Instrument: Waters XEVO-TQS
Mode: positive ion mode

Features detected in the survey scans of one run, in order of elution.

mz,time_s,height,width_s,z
188.369,87,4.3e6,18,-
187.729,87,4.2e6,10,-
187.985,87,4.1e6,22,-
187.857,87,3.6e6,20,-
204.122,87,3.6e6,12,-
203.738,87,3.3e6,18,-
188.497,87,3.1e6,24,-
205.147,87,2.8e6,14,-
128.814,87,2.8e6,49,-
203.994,87,2.3e6,18,-
177.867,87,2.1e6,29,-
189.522,87,2.0e6,22,-
203.802,87,1.6e6,10,-
139.829,89,1.0e7,12,-
188.241,89,4.3e6,20,-
124.844,89,4.1e6,14,-
124.780,89,3.9e6,22,-
124.716,89,3.3e6,35,-
125.100,89,2.9e6,39,-
204.250,89,2.9e6,20,-
188.690,89,2.5e6,14,-
280.322,89,2.4e6,14,-
156.031,89,2.1e6,10,-
280.129,89,2.0e6,10,-
187.601,89,2.0e6,10,-
143.992,89,1.8e6,12,-
139.957,91,8.9e6,12,-
139.701,91,7.5e6,18,-
139.573,91,6.7e6,14,-
124.652,91,2.9e6,8,-
239.021,93,5.1e6,10,-
239.213,93,4.9e6,16,-
239.341,93,4.7e6,12,-
188.049,93,4.6e6,20,-
200.280,93,3.4e6,31,-
187.793,93,3.4e6,18,-
173.001,95,9.9e6,73,-
173.257,95,9.2e6,77,-
172.809,95,8.8e6,55,-
188.177,95,4.6e6,47,-
125.036,95,4.2e6,49,-
189.266,95,3.7e6,71,-
196.630,95,2.4e6,45,-
205.083,95,2.4e6,20,-
129.647,95,1.6e6,16,-
60.034,97,3.3e7,14,-
59.713,97,2.9e7,14,-
60.226,97,2.8e7,16,-
60.354,97,2.8e7,14,-
59.649,97,2.6e7,14,-
59.585,97,2.5e7,14,-
59.521,97,2.0e7,14,-
173.193,97,1.1e7,55,-
173.065,97,1.0e7,45,-
173.321,97,1.0e7,31,-
128.110,97,9.0e6,57,-
127.918,97,8.5e6,53,-
128.174,97,8.5e6,80,-
128.366,97,7.9e6,18,-
128.302,97,7.9e6,43,-
128.430,97,6.8e6,22,-
56.319,97,5.6e6,18,-
199.191,97,5.6e6,18,-
56.063,97,5.5e6,16,-
173.705,97,5.3e6,16,-
199.384,97,5.0e6,18,-
60.674,97,4.8e6,16,-
196.694,97,3.7e6,49,-
174.217,97,3.5e6,20,-
61.315,97,3.5e6,16,-
125.356,97,3.4e6,37,-
149.691,97,3.4e6,27,-
128.942,97,3.2e6,71,-
130.287,97,3.2e6,27,-
128.878,97,3.2e6,47,-
197.334,97,2.9e6,14,-
189.458,97,2.6e6,65,-
205.019,97,2.5e6,51,-
204.891,97,2.3e6,35,-
239.661,97,2.3e6,8,-
280.386,97,1.9e6,20,-
197.398,97,1.8e6,8,-
196.374,97,1.7e6,27,-
59.778,99,3.2e7,16,-
59.073,99,3.1e7,14,-
227.367,99,2.0e7,10,-
58.625,99,1.9e7,14,-
59.393,99,1.9e7,14,-
227.046,99,1.8e7,10,-
227.175,99,1.7e7,12,-
227.239,99,1.6e7,10,-
227.303,99,1.6e7,10,-
227.431,99,1.5e7,12,-
226.982,99,1.4e7,10,-
227.623,99,1.2e7,8,-
173.129,99,1.1e7,47,-
285.252,99,1.0e7,8,-
285.188,99,1.0e7,8,-
226.726,99,1.0e7,10,-
285.444,99,9.4e6,12,-
285.572,99,8.4e6,8,-
284.996,99,8.3e6,18,-
285.508,99,8.3e6,12,-
285.060,99,8.3e6,10,-
172.873,99,8.2e6,61,-
284.932,99,8.2e6,12,-
173.385,99,7.9e6,86,-
227.687,99,7.5e6,10,-
172.745,99,7.2e6,29,-
60.930,99,6.2e6,16,-
285.700,99,5.5e6,8,-
173.641,99,4.5e6,16,-
227.815,99,4.3e6,12,-
284.676,99,4.0e6,12,-
178.252,99,4.0e6,18,-
149.819,99,3.6e6,47,-
197.142,99,3.5e6,29,-
222.116,99,3.4e6,10,-
130.031,99,3.4e6,16,-
228.199,99,3.2e6,20,-
226.598,99,3.1e6,22,-
221.924,99,3.0e6,10,-
125.228,99,2.9e6,51,-
228.519,99,2.7e6,8,-
178.188,99,2.6e6,10,-
189.330,99,2.6e6,47,-
125.420,99,2.3e6,18,-
144.056,99,1.8e6,10,-
73.995,99,1.7e6,22,-
58.817,101,2.9e7,14,-
58.881,101,2.7e7,14,-
60.290,101,2.7e7,14,-
59.265,101,2.6e7,14,-
59.329,101,2.3e7,14,-
58.561,101,1.7e7,14,-
227.110,101,1.6e7,10,-
226.918,101,1.5e7,12,-
227.559,101,1.5e7,8,-
226.854,101,1.4e7,12,-
60.418,101,1.4e7,12,-
59.457,101,1.2e7,14,-
285.124,101,1.0e7,8,-
58.497,101,9.9e6,16,-
285.316,101,8.9e6,8,-
284.804,101,8.8e6,10,-
226.662,101,8.5e6,10,-
128.238,101,8.3e6,61,-
284.868,101,8.1e6,12,-
285.636,101,7.4e6,10,-
127.790,101,6.2e6,77,-
55.615,101,5.7e6,14,-
285.764,101,5.2e6,8,-
60.546,101,4.9e6,12,-
60.866,101,4.6e6,16,-
60.994,101,4.6e6,18,-
227.751,101,4.3e6,8,-
285.828,101,3.5e6,8,-
222.244,101,3.4e6,10,-
197.206,101,3.2e6,37,-
228.007,101,3.1e6,16,-
228.327,101,3.1e6,16,-
150.011,101,2.9e6,22,-
177.803,101,2.4e6,33,-
161.090,101,2.1e6,16,-
182.414,101,2.0e6,14,-
198.487,101,1.9e6,24,-
170.887,101,1.9e6,20,-
74.251,101,1.8e6,20,-
59.842,103,3.5e7,14,-
59.009,103,2.7e7,14,-
172.937,103,9.8e6,53,-
173.513,103,9.0e6,18,-
127.982,103,8.9e6,43,-
173.577,103,8.6e6,16,-
283.139,103,6.4e6,8,-
128.558,103,5.1e6,18,-
55.743,103,5.1e6,12,-
58.369,103,4.0e6,8,-
143.479,103,3.6e6,12,-
124.972,103,3.5e6,39,-
222.180,103,3.5e6,10,-
221.988,103,3.4e6,12,-
124.908,103,3.1e6,45,-
56.383,103,2.8e6,10,-
222.052,103,2.8e6,10,-
222.436,103,2.6e6,10,-
227.943,103,2.6e6,14,-
125.292,103,2.5e6,49,-
173.897,103,2.5e6,22,-
174.538,103,2.4e6,16,-
161.026,103,2.3e6,31,-
117.864,103,1.8e6,14,-
173.449,105,7.8e6,63,-
149.947,105,3.4e6,80,-
110.563,105,2.9e6,41,-
158.400,105,2.4e6,14,-
139.061,107,5.6e6,35,-
453.324,107,3.6e6,27,-
139.893,109,1.2e7,12,-
140.021,109,9.4e6,14,-
139.957,109,9.2e6,16,-
140.085,109,9.1e6,14,-
139.701,109,9.1e6,16,-
139.829,109,8.3e6,12,-
140.213,109,8.3e6,14,-
139.509,109,7.9e6,16,-
138.933,109,7.4e6,12,-
139.637,109,7.2e6,16,-
139.445,109,7.0e6,18,-
139.189,109,6.1e6,12,-
139.381,109,4.9e6,43,-
138.804,109,4.7e6,39,-
453.196,109,3.9e6,22,-
150.139,109,3.5e6,47,-
453.452,109,3.4e6,12,-
138.548,109,3.4e6,10,-
453.068,109,3.2e6,12,-
172.616,109,2.9e6,45,-
139.573,111,8.3e6,12,-
343.903,111,5.8e6,6,-
344.287,111,5.7e6,8,-
172.680,111,5.5e6,35,-
344.415,111,5.1e6,6,-
138.740,111,4.3e6,39,-
343.967,111,3.6e6,10,-
453.645,111,3.5e6,10,-
453.388,111,3.3e6,14,-
189.074,111,2.8e6,67,-
452.876,111,2.1e6,12,-
183.631,111,1.8e6,10,-
139.765,113,8.1e6,12,-
129.647,115,4.5e6,14,-
140.405,115,2.8e6,14,-
267.451,115,2.4e6,10,-
130.031,117,9.6e6,8,-
130.287,117,8.7e6,8,-
130.095,117,8.6e6,10,-
130.223,117,8.5e6,10,-
129.903,117,8.5e6,12,-
130.415,117,8.0e6,16,-
130.351,117,7.4e6,12,-
129.967,117,7.3e6,14,-
130.159,117,7.3e6,12,-
129.839,117,7.3e6,12,-
129.775,117,6.0e6,14,-
130.479,117,5.9e6,10,-
139.125,117,5.4e6,24,-
129.711,117,4.8e6,14,-
130.543,117,3.5e6,10,-
188.369,117,3.3e6,20,-
60.226,119,2.5e7,14,-
181.582,119,8.3e6,14,-
111.075,119,6.7e6,16,-
58.369,119,5.8e6,10,-
199.063,119,5.5e6,16,-
55.551,119,5.0e6,14,-
164.356,119,4.9e6,59,-
127.662,119,4.8e6,108,-
222.116,119,4.2e6,10,-
60.610,119,3.7e6,14,-
189.010,119,3.3e6,69,-
60.482,119,3.3e6,10,-
60.930,119,3.2e6,10,-
280.065,119,3.1e6,61,-
205.275,119,3.0e6,24,-
204.955,119,2.6e6,61,-
205.211,119,2.5e6,18,-
197.014,119,2.5e6,18,-
58.817,121,3.1e7,14,-
60.098,121,2.9e7,16,-
59.970,121,2.8e7,14,-
59.329,121,2.6e7,14,-
58.689,121,2.5e7,14,-
60.290,121,2.3e7,14,-
58.625,121,2.1e7,14,-
59.393,121,2.0e7,14,-
60.354,121,1.7e7,14,-
59.457,121,1.4e7,14,-
58.497,121,1.1e7,14,-
55.999,121,7.3e6,12,-
162.435,121,6.2e6,18,-
128.494,121,5.9e6,16,-
56.127,121,5.7e6,14,-
56.255,121,5.1e6,12,-
61.058,121,4.1e6,12,-
110.627,121,3.8e6,82,-
129.199,121,3.8e6,57,-
222.052,121,3.6e6,10,-
111.460,121,3.5e6,12,-
222.308,121,3.3e6,10,-
199.512,121,2.9e6,22,-
158.080,121,2.7e6,20,-
188.882,121,2.3e6,98,-
189.522,121,2.2e6,12,-
59.009,123,3.3e7,14,-
59.073,123,3.2e7,16,-
58.753,123,3.2e7,14,-
60.034,123,3.1e7,14,-
59.137,123,3.0e7,14,-
60.162,123,2.8e7,16,-
59.713,123,2.7e7,14,-
162.114,123,1.5e7,59,-
161.794,123,1.4e7,43,-
161.730,123,1.2e7,47,-
161.858,123,1.2e7,63,-
161.922,123,1.2e7,88,-
60.418,123,1.1e7,12,-
162.371,123,8.4e6,18,-
180.365,123,7.6e6,20,-
179.981,123,7.4e6,18,-
127.854,123,7.1e6,65,-
164.100,123,6.7e6,108,-
55.615,123,6.3e6,14,-
139.317,123,5.9e6,37,-
127.726,123,5.7e6,49,-
164.292,123,5.5e6,20,-
147.514,123,5.3e6,16,-
146.169,123,5.2e6,20,-
61.315,123,4.3e6,10,-
178.060,123,3.6e6,31,-
144.184,123,3.6e6,22,-
150.203,123,3.2e6,63,-
250.995,123,3.2e6,20,-
199.576,123,2.9e6,12,-
226.534,123,2.7e6,14,-
337.500,123,2.7e6,27,-
152.829,123,2.7e6,24,-
143.479,123,2.3e6,10,-
128.814,123,2.2e6,14,-
179.084,125,5.0e7,208,-
179.276,125,4.5e7,206,-
179.340,125,4.2e7,110,-
179.404,125,3.7e7,18,-
181.069,125,3.7e7,228,-
59.842,125,2.9e7,14,-
178.508,125,2.3e7,208,-
180.557,125,2.2e7,235,-
145.465,125,1.6e7,14,-
162.306,125,9.5e6,18,-
145.529,125,9.1e6,16,-
180.173,125,6.6e6,37,-
164.228,125,6.2e6,22,-
144.248,125,5.8e6,12,-
143.415,125,5.4e6,16,-
178.188,125,4.4e6,20,-
127.598,125,4.4e6,63,-
164.420,125,4.0e6,45,-
173.769,125,4.0e6,35,-
222.180,125,4.0e6,10,-
56.383,125,3.8e6,10,-
221.924,125,3.3e6,10,-
222.372,125,3.3e6,10,-
184.463,125,3.3e6,14,-
142.647,125,3.0e6,31,-
128.686,125,2.5e6,14,-
226.086,125,2.4e6,20,-
179.212,127,5.3e7,208,-
128.046,127,8.2e6,90,-
285.060,127,3.3e6,100,-
197.078,127,3.2e6,67,-
285.316,127,2.6e6,14,-
280.129,127,2.4e6,12,-
267.451,129,4.5e6,14,-
251.123,129,3.1e6,14,-
285.444,129,2.4e6,8,-
278.465,129,2.1e6,14,-
140.149,132,9.0e6,14,-
140.213,132,8.5e6,12,-
139.765,132,7.7e6,18,-
140.021,132,7.0e6,14,-
269.500,132,3.6e6,18,-
140.341,132,3.5e6,14,-
252.980,132,2.4e6,14,-
189.138,134,3.8e6,65,-
235.435,134,3.4e6,49,-
153.149,134,2.7e6,29,-
188.690,134,2.6e6,27,-
251.059,136,2.5e6,39,-
269.436,136,2.5e6,14,-
161.666,140,1.1e7,63,-
163.971,140,8.1e6,133,-
177.996,140,3.1e6,12,-
128.750,140,2.7e6,86,-
285.508,140,2.3e6,22,-
453.260,142,4.8e7,8,-
453.324,142,4.7e7,6,-
453.196,142,4.6e7,6,-
453.452,142,4.4e7,6,-
453.068,142,4.4e7,8,-
453.516,142,4.4e7,8,-
453.132,142,4.4e7,6,-
453.388,142,4.4e7,6,-
453.004,142,4.1e7,6,-
453.580,142,3.6e7,8,-
453.773,142,3.6e7,6,-
453.645,142,3.5e7,6,-
452.876,142,3.4e7,6,-
452.940,142,3.2e7,8,-
453.709,142,3.2e7,6,-
453.837,142,3.1e7,6,-
